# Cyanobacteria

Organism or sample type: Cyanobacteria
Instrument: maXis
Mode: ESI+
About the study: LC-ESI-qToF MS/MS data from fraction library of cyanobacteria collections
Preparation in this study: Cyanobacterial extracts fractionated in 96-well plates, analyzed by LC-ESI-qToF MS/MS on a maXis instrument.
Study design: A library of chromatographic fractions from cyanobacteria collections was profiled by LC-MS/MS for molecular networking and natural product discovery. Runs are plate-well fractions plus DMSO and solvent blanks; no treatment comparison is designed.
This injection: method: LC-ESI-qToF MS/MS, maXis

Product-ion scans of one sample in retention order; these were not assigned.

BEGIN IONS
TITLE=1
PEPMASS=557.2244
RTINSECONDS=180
136.0374 430
199.0979 537
220.9515 398
282.9097 494
300.0716 430
302.1438 516
322.1068 473
327.1415 430
351.4105 666
366.9237 451
400.1967 473
459.1759 999
461.2253 440
473.2021 730
474.0988 430
477.0589 430
509.9816 559
514.1927 473
536.7343 398
547.4200 419
555.2760 634
557.2211 784
END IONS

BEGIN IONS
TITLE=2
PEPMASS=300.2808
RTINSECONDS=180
105.0354 29
140.1455 125
141.1422 42
142.1732 33
162.9732 58
175.1221 29
215.0945 36
219.1003 35
229.0718 30
235.1615 39
244.0826 34
247.9285 30
257.1639 35
261.1852 36
263.7293 69
264.2288 32
269.0991 33
270.0631 40
275.9860 30
276.1943 31
280.2445 32
300.2782 999
END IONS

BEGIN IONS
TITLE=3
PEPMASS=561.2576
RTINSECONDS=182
249.1082 35
255.1030 45
261.1079 42
261.1433 39
310.7949 63
326.2744 38
327.1337 35
347.0586 35
348.1904 43
391.4732 42
402.0821 45
421.2177 38
429.7323 46
432.1783 43
444.2188 35
473.2053 39
476.8109 36
493.7210 41
499.2423 39
556.9983 53
559.2414 51
561.2520 999
END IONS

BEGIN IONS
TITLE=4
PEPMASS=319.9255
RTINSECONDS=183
63.9251 23
160.0874 52
162.9792 30
174.0766 23
179.1218 23
180.9842 23
181.0448 34
211.9911 21
221.1141 23
235.1086 21
236.9555 25
237.1179 23
237.9979 30
239.0046 82
239.9964 62
241.0041 50
241.1051 48
265.1598 22
302.8983 22
304.8991 61
317.9223 431
319.9223 999
END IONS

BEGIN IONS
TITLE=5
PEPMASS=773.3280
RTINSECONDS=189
137.0608 115
161.1326 100
212.8761 112
294.9258 87
311.1795 102
472.1985 89
473.1911 106
477.2592 95
483.0335 104
499.1984 106
544.7089 85
549.0421 91
567.2150 100
571.0421 85
619.2125 85
649.0823 102
650.5080 85
668.3049 112
669.2869 93
709.3463 93
754.2728 95
773.3232 999
END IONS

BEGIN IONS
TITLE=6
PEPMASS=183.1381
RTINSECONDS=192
97.9662 141
101.0055 154
103.0025 86
107.0873 85
110.9337 135
116.1120 85
127.0936 378
140.9496 100
141.9567 155
145.0810 105
145.1057 343
146.0655 97
154.0348 98
156.1374 186
158.0525 88
158.1751 91
159.9682 83
162.0231 93
162.9771 128
163.1143 186
166.9907 109
183.1368 999
END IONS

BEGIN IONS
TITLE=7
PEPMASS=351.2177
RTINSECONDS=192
105.0682 82
136.0328 88
153.0902 102
160.0732 94
196.1017 92
210.1119 78
240.0881 80
240.8257 74
255.1573 82
257.1451 78
268.0328 84
276.1649 107
279.1729 72
309.2020 82
311.0691 98
341.1151 80
349.1968 360
349.6557 76
351.2159 999
END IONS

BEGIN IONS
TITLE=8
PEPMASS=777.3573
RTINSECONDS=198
173.0845 24
234.1335 29
259.8236 23
301.1314 25
327.1158 33
331.1791 22
394.9510 22
397.2445 23
465.1111 21
569.2651 30
610.8664 27
620.8039 22
635.0528 21
669.7047 26
689.1694 21
718.1797 24
742.1710 23
748.7899 24
761.7094 26
774.3349 24
775.3345 26
777.3503 999
END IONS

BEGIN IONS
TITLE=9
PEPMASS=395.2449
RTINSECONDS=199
125.0562 79
131.0878 88
154.1189 76
164.9830 72
169.0858 79
170.1227 87
173.0243 72
188.0481 92
193.0009 69
215.1124 79
237.1153 97
263.1611 79
291.2224 74
302.1581 79
313.1685 72
332.0090 79
334.0467 72
346.1181 72
352.0568 74
393.0192 76
393.2254 99
395.2416 999
END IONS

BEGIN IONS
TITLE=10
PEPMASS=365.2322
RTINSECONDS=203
109.0820 79
133.1051 71
145.1048 74
160.0781 103
168.9898 76
202.8828 90
225.1038 81
237.0414 73
242.0687 90
252.7245 79
257.1268 78
273.1597 74
285.0865 79
303.1629 74
304.1502 78
317.1465 88
319.1451 73
345.1481 85
346.2014 81
363.1794 226
363.2106 91
365.2285 999
END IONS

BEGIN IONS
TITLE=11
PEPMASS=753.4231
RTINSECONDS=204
116.0583 54
129.0559 59
131.0830 56
135.0527 55
302.1645 50
310.1077 44
323.1649 46
346.1472 48
395.2510 50
406.4923 54
421.2260 62
495.7399 66
497.2699 44
508.2691 89
577.8727 67
608.9730 58
630.8606 47
639.7903 48
696.7758 45
733.1046 50
735.2888 46
753.4128 999
END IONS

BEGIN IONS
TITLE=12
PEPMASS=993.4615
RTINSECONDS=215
293.8913 41
371.1645 41
373.0804 41
391.1393 45
411.2055 40
461.2431 48
604.3755 45
632.7876 49
730.9033 50
769.0491 40
777.2452 40
783.2216 51
800.9390 42
853.1743 40
854.9484 40
857.2778 44
858.8869 45
909.8190 53
911.3265 41
939.0223 42
991.1722 49
993.4514 999
END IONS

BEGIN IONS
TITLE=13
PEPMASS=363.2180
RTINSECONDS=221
109.1090 69
113.0673 70
147.0774 67
158.9639 124
188.0992 66
193.0310 64
195.0966 64
203.1029 108
218.1557 69
226.9476 63
263.1284 66
265.1444 105
288.1122 61
288.1933 61
308.9276 86
316.8488 66
319.1914 80
335.2221 79
339.1436 66
361.1289 63
361.1586 61
363.2139 999
END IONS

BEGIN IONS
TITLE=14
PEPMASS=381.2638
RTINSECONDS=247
145.1046 67
177.0869 71
177.1626 67
220.1029 63
223.1295 77
223.1667 70
230.0485 67
255.8026 85
259.2104 85
264.1428 67
271.1695 60
278.0561 72
295.1611 59
306.2499 63
319.3012 64
324.7694 78
350.1426 82
367.2473 61
379.1536 64
379.2468 577
379.3176 96
381.2586 999
END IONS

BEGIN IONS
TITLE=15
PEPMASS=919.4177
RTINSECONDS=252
149.0927 300
235.1181 374
243.9305 317
341.2033 284
349.2204 292
366.2191 406
381.2613 374
486.3024 292
525.3511 309
677.9759 260
689.2916 195
707.2072 317
743.1957 317
770.9929 357
776.7289 284
777.9101 252
788.8099 244
789.9748 479
813.8215 374
919.4174 999
END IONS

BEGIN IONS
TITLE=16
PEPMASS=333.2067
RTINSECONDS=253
122.0781 16
133.0753 19
150.9991 16
172.0985 21
203.1058 24
214.1586 15
219.1016 20
231.9002 17
235.1973 20
251.1308 17
253.1424 17
258.2920 16
266.8837 16
271.1437 18
276.0490 15
285.9308 15
288.9542 21
289.1911 16
311.0022 17
312.9286 19
331.1873 146
333.2043 999
END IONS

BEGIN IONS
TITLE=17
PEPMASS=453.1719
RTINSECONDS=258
130.0846 31
155.9576 30
183.0618 29
191.1443 41
220.9457 32
232.0184 29
263.1318 30
292.9433 29
305.0536 35
322.8142 35
325.3047 35
341.2179 38
372.9071 39
373.1339 30
374.1765 30
376.3588 36
382.2390 29
400.8383 44
408.1275 31
413.8328 33
450.8508 40
453.1685 999
END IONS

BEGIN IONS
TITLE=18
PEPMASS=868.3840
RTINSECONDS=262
393.0981 46
437.1910 171
438.1912 55
453.1679 999
454.1714 323
455.1735 120
456.1724 84
457.1617 75
482.8327 44
498.2698 54
607.0354 44
635.3487 43
646.7626 52
688.9238 44
743.0117 44
783.9126 46
788.9974 43
822.4752 44
866.4105 55
END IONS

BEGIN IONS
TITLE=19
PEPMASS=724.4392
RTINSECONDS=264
113.8517 101
226.9558 76
251.0091 76
256.9659 78
259.0984 76
283.1171 82
309.1199 78
364.2026 80
384.0969 78
415.1329 84
437.1942 999
437.3016 69
438.1949 460
439.2011 76
451.7930 78
463.1333 95
524.7299 76
642.0724 80
680.6826 82
681.5240 93
683.7393 74
720.7779 74
END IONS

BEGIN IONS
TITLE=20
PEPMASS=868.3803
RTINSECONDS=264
453.1672 999
454.1688 305
455.1700 138
456.1705 40
END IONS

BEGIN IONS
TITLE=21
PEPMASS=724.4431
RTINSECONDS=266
262.1026 78
275.1236 54
310.2331 66
389.8289 72
430.9255 54
437.1947 999
438.1960 334
439.1893 120
442.2368 62
453.2073 56
499.0066 60
517.8004 51
590.6501 59
610.9045 56
659.7585 56
686.6832 54
690.6841 70
706.1321 76
722.2817 95
END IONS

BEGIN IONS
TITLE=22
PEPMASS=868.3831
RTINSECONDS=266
453.1668 999
454.1705 294
455.1677 163
456.1711 52
END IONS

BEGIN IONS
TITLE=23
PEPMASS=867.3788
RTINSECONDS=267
453.1675 999
454.1705 247
455.1698 125
END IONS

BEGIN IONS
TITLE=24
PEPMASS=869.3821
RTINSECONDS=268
453.1682 999
454.1709 304
455.1685 143
867.4797 66
END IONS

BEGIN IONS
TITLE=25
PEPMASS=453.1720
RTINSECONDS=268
152.9523 12
246.9551 14
269.0863 13
292.1672 16
316.2011 13
323.1473 13
345.1706 12
349.1683 15
355.1817 12
374.9932 12
375.9227 14
383.1346 16
385.1686 15
385.6750 12
391.0918 13
394.8439 13
403.0370 12
408.1637 13
426.2165 20
450.7104 14
451.2292 13
453.1680 999
END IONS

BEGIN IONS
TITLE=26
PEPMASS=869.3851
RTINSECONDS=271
218.0853 69
316.1338 57
398.2365 60
435.1796 69
441.6724 53
453.1667 999
454.1159 47
454.1682 402
454.3016 49
455.1666 175
456.1805 87
460.1491 50
464.1883 50
473.1937 53
513.9855 62
531.8304 57
657.7516 61
723.2230 51
735.2947 60
757.2383 65
867.4869 369
END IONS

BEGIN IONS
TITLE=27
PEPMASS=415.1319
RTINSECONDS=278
221.1155 162
235.1308 67
315.1967 52
333.2036 999
334.2078 325
335.2094 61
413.1282 197
415.1285 415
END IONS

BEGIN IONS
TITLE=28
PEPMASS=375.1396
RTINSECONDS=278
95.0511 83
105.0713 80
117.0663 75
121.1016 88
131.0850 127
133.1024 201
135.1198 81
139.1121 75
163.1149 90
169.1066 86
186.9992 76
254.2047 83
257.1918 342
275.1989 999
276.2043 213
288.9323 100
333.1561 81
346.6553 83
355.1181 97
356.1399 80
359.1333 102
373.2243 81
END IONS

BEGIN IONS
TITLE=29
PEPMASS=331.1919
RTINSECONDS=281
133.1076 111
134.1061 73
134.8423 82
208.9107 77
221.1027 142
235.1670 80
236.9988 75
237.8760 98
239.1824 90
248.9045 82
253.1405 144
256.1918 75
258.2795 75
263.1643 71
267.9320 86
268.0753 82
275.2021 80
277.2112 78
295.1449 92
305.8956 121
318.9466 75
331.1890 999
END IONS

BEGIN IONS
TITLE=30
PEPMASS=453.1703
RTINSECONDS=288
107.9727 77
157.1029 85
267.1893 70
289.0386 66
296.0859 76
305.9125 72
311.9821 70
315.8576 65
355.2376 65
366.1692 90
369.2109 70
376.9224 66
406.1392 72
409.2296 76
410.7650 105
411.1806 81
411.2089 81
411.8596 90
415.1169 83
451.1616 59
451.2536 92
453.1671 999
END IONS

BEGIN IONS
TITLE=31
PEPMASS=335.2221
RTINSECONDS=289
118.9709 95
140.1466 71
179.1457 61
181.0984 78
184.0863 78
189.0941 78
189.1653 68
214.9193 71
231.1399 68
263.1929 78
274.1836 82
275.9959 68
291.1437 63
292.0240 66
293.9727 65
303.3384 70
315.1469 71
317.1925 78
317.9338 70
321.1536 123
333.2062 221
335.2197 999
END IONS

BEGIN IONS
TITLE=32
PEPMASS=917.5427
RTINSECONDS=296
215.1297 310
232.1646 422
291.1685 336
301.1691 336
362.2117 310
369.1347 301
443.2422 999
543.1769 370
565.9651 258
655.2171 456
728.6659 301
756.7454 310
788.4474 896
789.9805 370
825.5482 422
853.7899 362
END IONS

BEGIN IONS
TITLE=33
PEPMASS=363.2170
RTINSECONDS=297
104.8663 45
113.0611 47
133.9792 41
144.0639 47
155.1062 38
158.9646 47
162.9695 58
164.9420 59
195.0995 39
209.1149 41
220.9014 44
267.2090 44
277.0354 43
295.0182 42
301.1692 42
315.0237 41
322.8826 41
331.0122 39
347.2296 46
361.1141 51
361.2418 70
363.2160 999
END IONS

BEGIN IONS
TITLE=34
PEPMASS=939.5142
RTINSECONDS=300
247.1020 101
314.1445 79
512.1685 83
580.2725 75
601.0864 127
627.1669 83
644.4608 79
707.4555 75
739.1963 81
744.1179 79
754.7864 81
801.6424 81
831.1905 83
833.4586 87
837.4166 97
842.5273 75
853.9700 77
865.0040 75
872.8305 79
875.8967 85
889.6099 77
939.5073 999
END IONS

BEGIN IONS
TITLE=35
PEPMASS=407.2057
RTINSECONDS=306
107.9748 81
123.9412 64
129.0583 76
164.9829 67
223.9855 69
250.9401 102
262.1094 62
291.1508 64
292.1638 91
295.2883 109
306.9232 79
315.0872 65
329.1066 71
331.1844 410
332.1736 79
350.1583 65
363.1404 62
391.2020 76
391.3083 90
405.1900 79
405.2557 100
407.2052 999
END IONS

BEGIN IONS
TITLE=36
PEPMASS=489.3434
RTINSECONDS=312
128.0739 52
149.1384 49
207.1072 52
261.1363 51
265.2143 47
281.2310 50
330.8554 46
345.1547 57
352.1077 49
367.9109 53
387.8422 48
388.8580 58
389.0582 46
389.1816 52
430.8668 51
448.9243 49
454.2790 51
465.1006 60
486.2129 49
487.1552 71
487.2852 197
489.3377 999
END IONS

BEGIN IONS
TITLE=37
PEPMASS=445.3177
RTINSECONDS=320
157.1005 25
252.1206 29
259.0282 31
308.9138 32
339.2244 27
345.8882 34
431.3308 26
440.2167 17
445.3123 999
END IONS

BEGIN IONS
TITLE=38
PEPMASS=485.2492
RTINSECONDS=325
107.9725 232
196.7791 221
221.1021 209
257.1190 256
257.8152 290
261.2074 250
264.9489 267
301.1779 197
303.2483 349
343.0211 209
376.1862 232
410.0670 302
420.1560 203
432.8775 203
438.7568 221
444.0968 209
445.2299 209
467.3587 407
483.3038 215
483.3388 256
485.2434 999
END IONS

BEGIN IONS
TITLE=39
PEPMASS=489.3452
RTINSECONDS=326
111.0762 17
139.0555 15
152.0623 16
162.9490 17
163.0430 16
192.9480 16
196.1321 15
235.1269 17
339.2152 16
374.8965 17
411.9518 17
458.9966 15
463.8663 16
469.3694 15
470.8409 15
486.1130 15
486.3149 24
486.7562 15
487.2895 315
487.3446 18
487.3952 24
489.3398 999
END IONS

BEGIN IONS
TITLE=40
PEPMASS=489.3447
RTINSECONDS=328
157.0605 30
175.0879 30
196.0207 30
235.1362 42
248.7409 32
261.1273 39
288.9203 49
300.8547 35
309.1096 32
315.1576 42
341.8871 29
365.1378 59
392.6753 36
417.2527 29
439.1326 38
440.8276 37
444.3280 28
485.7709 43
486.1483 29
486.2536 33
487.2887 107
489.3390 999
END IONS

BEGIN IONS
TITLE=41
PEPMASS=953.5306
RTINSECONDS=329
161.0163 22
216.1409 26
458.7369 30
538.3126 23
564.3412 29
565.3203 21
603.3184 24
735.4166 33
736.4012 21
797.2417 22
802.6965 24
843.4981 23
853.4698 25
853.8362 27
864.0325 31
872.6305 31
879.0863 30
879.5466 26
887.2844 24
901.7195 23
941.5418 25
953.5232 999
END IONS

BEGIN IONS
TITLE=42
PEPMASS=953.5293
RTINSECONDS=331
457.1144 16
468.1117 17
497.2925 14
547.2622 15
564.3541 15
583.1915 14
587.1057 17
673.0511 18
678.1468 14
684.4849 20
720.3303 16
721.3819 18
735.4006 18
759.2005 14
765.0908 19
775.0213 15
797.0117 16
836.2079 15
858.3441 16
911.7346 14
921.4421 14
953.5201 999
END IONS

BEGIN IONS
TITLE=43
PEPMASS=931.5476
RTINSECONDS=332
159.1391 121
215.1275 489
216.1066 144
225.1233 159
246.1709 136
258.1520 123
291.1690 621
292.1698 155
315.1798 150
346.2202 203
347.2229 123
357.2057 134
429.2553 144
457.2538 811
458.2606 389
471.2651 232
472.2825 142
641.3699 199
802.4628 999
802.5405 150
803.4606 508
804.4632 276
END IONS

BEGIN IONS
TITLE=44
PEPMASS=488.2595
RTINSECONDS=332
107.9665 153
201.0686 153
222.1365 169
250.1114 165
252.0194 169
265.1664 177
277.1909 157
339.1913 161
364.0510 197
369.1799 173
369.6854 379
375.1664 177
376.6985 230
401.1530 242
419.7038 177
427.7296 165
429.1963 173
441.1996 173
485.2442 894
485.7495 999
486.2518 584
486.7541 649
END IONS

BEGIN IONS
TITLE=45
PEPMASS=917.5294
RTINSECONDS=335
146.0197 163
215.1295 175
216.0968 179
229.1126 167
232.1533 163
315.1811 223
319.0562 191
340.1889 155
343.1791 159
415.3237 219
443.2401 442
444.2438 195
457.2495 167
566.7974 207
578.1022 167
739.7316 239
777.1051 179
788.4413 999
789.4356 732
789.9800 171
790.4633 155
811.1030 159
END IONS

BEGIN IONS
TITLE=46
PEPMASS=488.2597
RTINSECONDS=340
271.1243 47
326.1578 36
340.1527 31
360.6794 44
369.1827 80
369.6828 48
370.1799 40
371.1927 72
371.6916 45
413.2296 52
426.2248 40
485.2456 522
485.7481 771
486.2517 319
486.7500 70
488.2555 999
END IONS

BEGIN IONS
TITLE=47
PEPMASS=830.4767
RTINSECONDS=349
90.9779 64
107.9624 66
160.0857 67
162.1650 71
175.1301 56
193.0449 61
197.0755 68
226.9510 131
233.1779 59
237.0782 220
239.0898 59
288.1563 57
327.1416 56
429.1193 77
465.2179 61
607.0690 61
646.3498 126
651.3286 78
733.4391 59
771.7387 77
813.2046 64
830.4666 999
END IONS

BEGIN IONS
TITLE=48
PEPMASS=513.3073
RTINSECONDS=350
134.0945 90
190.9765 80
227.9558 94
239.2377 86
277.8410 139
278.9103 90
306.2262 94
311.9332 117
329.1861 100
353.2788 76
369.1692 90
382.1730 78
404.6929 117
425.1242 147
438.2284 78
468.3572 78
472.3370 90
474.2379 76
478.6996 106
491.0012 88
495.2574 104
513.3038 999
END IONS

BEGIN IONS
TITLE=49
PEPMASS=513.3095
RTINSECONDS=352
142.0950 59
181.0932 50
185.1845 46
201.1167 47
295.1891 46
305.9058 60
331.8745 60
358.8936 48
426.1178 46
431.2062 50
432.2101 52
433.9971 50
434.2335 46
444.5045 48
458.7157 61
464.0039 54
474.2224 47
482.2641 51
492.7358 63
510.2336 60
510.3116 78
513.3035 999
END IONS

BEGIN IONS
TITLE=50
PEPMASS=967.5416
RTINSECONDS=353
135.0549 40
238.1613 50
241.1036 39
287.1976 44
331.1605 36
472.2675 42
513.7733 36
514.3193 43
614.2596 38
618.8508 44
747.6838 38
810.2421 41
842.2327 39
856.1000 39
873.8421 36
880.4511 47
887.1954 40
896.7418 41
900.4230 38
908.8157 42
927.3355 39
967.5370 999
END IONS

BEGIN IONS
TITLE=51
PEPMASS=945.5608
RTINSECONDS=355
134.0981 153
159.1383 178
215.1301 135
216.1025 78
216.1306 62
233.1232 98
260.1781 69
291.1710 465
292.1785 104
360.2407 171
443.2820 68
471.2711 584
472.2741 170
473.2795 84
584.3482 77
655.3869 121
816.4735 999
817.4793 570
818.4753 150
819.4681 75
943.9849 97
945.5489 99
END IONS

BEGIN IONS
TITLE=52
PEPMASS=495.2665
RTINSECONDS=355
99.0921 78
129.1216 80
226.9506 69
234.0875 72
291.1609 78
320.1523 178
354.6828 74
367.1747 75
367.6807 113
369.6816 72
376.1924 153
392.6813 72
419.7240 72
431.2481 70
433.2178 75
438.3490 89
456.8461 86
474.7882 86
492.2526 533
492.7567 691
493.2575 296
495.2647 999
END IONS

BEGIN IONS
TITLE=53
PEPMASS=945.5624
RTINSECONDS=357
134.0953 150
159.1379 440
215.1286 391
216.1317 94
239.1402 181
257.1461 97
260.1877 123
291.1717 447
329.1909 88
360.2363 210
361.2433 106
371.2191 229
443.2774 98
471.2711 952
472.2733 252
584.3522 122
655.3825 78
656.3945 90
816.4744 999
817.4738 240
818.4832 176
945.5509 209
END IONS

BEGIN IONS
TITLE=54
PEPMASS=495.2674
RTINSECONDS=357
220.9399 61
230.0854 76
238.0970 92
238.1431 62
266.1269 73
281.0986 61
291.1171 65
319.1395 65
343.2149 66
367.6833 62
368.2026 86
376.6931 141
378.7072 65
384.1835 66
388.6986 65
419.1704 62
419.7356 86
436.2231 63
492.2555 559
492.7534 927
493.2553 236
495.2628 999
END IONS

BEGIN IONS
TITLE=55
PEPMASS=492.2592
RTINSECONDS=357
196.1687 69
257.1234 94
265.1278 73
266.1245 117
314.1519 76
316.1482 73
326.6721 111
326.7281 73
328.1610 80
329.1176 76
332.6766 72
373.1765 68
376.1912 341
376.6930 145
420.1816 66
420.2240 68
433.7306 66
452.2129 103
481.9277 76
485.2585 77
490.3409 76
492.2531 999
END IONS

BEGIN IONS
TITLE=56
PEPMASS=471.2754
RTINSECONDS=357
115.0827 77
130.0860 130
134.0966 481
143.0818 166
159.1383 168
160.1402 114
173.1544 115
185.1252 86
201.1112 79
215.1306 220
239.1365 127
245.0572 77
256.1504 83
257.1501 331
260.1867 91
291.1725 157
346.2124 999
347.2154 182
360.2329 165
361.2419 88
371.2141 109
471.2694 607
END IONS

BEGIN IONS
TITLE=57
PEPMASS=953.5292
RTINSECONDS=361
280.9083 66
357.1462 77
360.2674 73
368.1986 61
443.3389 67
473.2856 66
496.2716 61
561.5223 77
603.2552 66
650.3711 63
688.6570 70
756.3953 69
819.4631 102
820.5063 67
821.5043 66
843.9958 64
857.2016 88
875.6380 66
888.9160 67
906.8672 80
912.7867 69
953.5195 999
END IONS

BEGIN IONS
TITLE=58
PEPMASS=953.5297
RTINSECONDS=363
129.0697 43
173.1657 44
195.1804 38
288.8971 37
291.1719 39
368.6994 46
384.1942 79
407.1735 41
451.2275 36
476.0995 41
490.7062 49
497.2589 39
612.1412 43
618.1736 43
636.3243 43
663.3672 38
722.4051 47
835.8749 37
860.6497 39
862.8817 38
895.6052 43
953.5217 999
END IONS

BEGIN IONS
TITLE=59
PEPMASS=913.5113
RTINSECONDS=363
358.1478 79
508.1413 89
615.4104 83
655.3911 51
660.8749 71
708.0807 69
794.8899 71
802.8612 73
895.4562 83
913.5037 999
END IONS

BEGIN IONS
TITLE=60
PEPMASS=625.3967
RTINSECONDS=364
122.0562 14
195.0885 14
216.9288 19
226.9482 34
302.1786 15
313.1295 14
340.8064 14
362.9274 15
389.6801 16
392.2063 14
432.6838 14
451.2271 15
503.2444 19
531.9041 16
571.2420 15
580.1962 14
586.7200 15
592.2191 14
593.2900 14
619.5247 14
623.3435 22
625.3911 999
END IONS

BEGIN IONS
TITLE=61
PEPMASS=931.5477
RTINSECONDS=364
134.0975 55
201.1083 58
215.1292 85
233.1280 104
291.1706 203
292.1673 117
329.1876 80
346.2230 187
347.2245 80
457.2529 231
458.2623 170
459.2531 105
472.2664 64
571.3544 81
641.3756 160
802.4612 999
803.3813 62
803.4656 561
804.4642 142
805.4772 109
928.5851 65
931.5483 68
END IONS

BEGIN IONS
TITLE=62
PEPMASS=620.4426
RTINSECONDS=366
134.0875 259
149.0975 205
175.0985 238
215.1063 248
233.1931 410
282.8395 227
297.1723 238
303.2485 200
316.1585 259
345.2112 362
371.9276 227
403.2379 211
408.1757 259
452.0813 238
463.2935 248
471.3424 227
540.8971 265
581.3381 200
603.4072 200
604.4189 200
604.6343 211
620.4399 999
END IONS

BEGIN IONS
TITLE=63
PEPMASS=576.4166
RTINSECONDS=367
115.0549 140
121.0642 176
147.0799 162
150.1346 169
155.0665 198
159.1177 143
163.0584 162
165.0986 162
167.1013 162
167.1321 235
177.1111 242
186.0848 140
199.0938 217
233.1925 617
278.2218 143
303.1342 158
475.2524 143
543.3809 147
559.3864 547
560.4022 187
562.4138 143
576.4134 999
END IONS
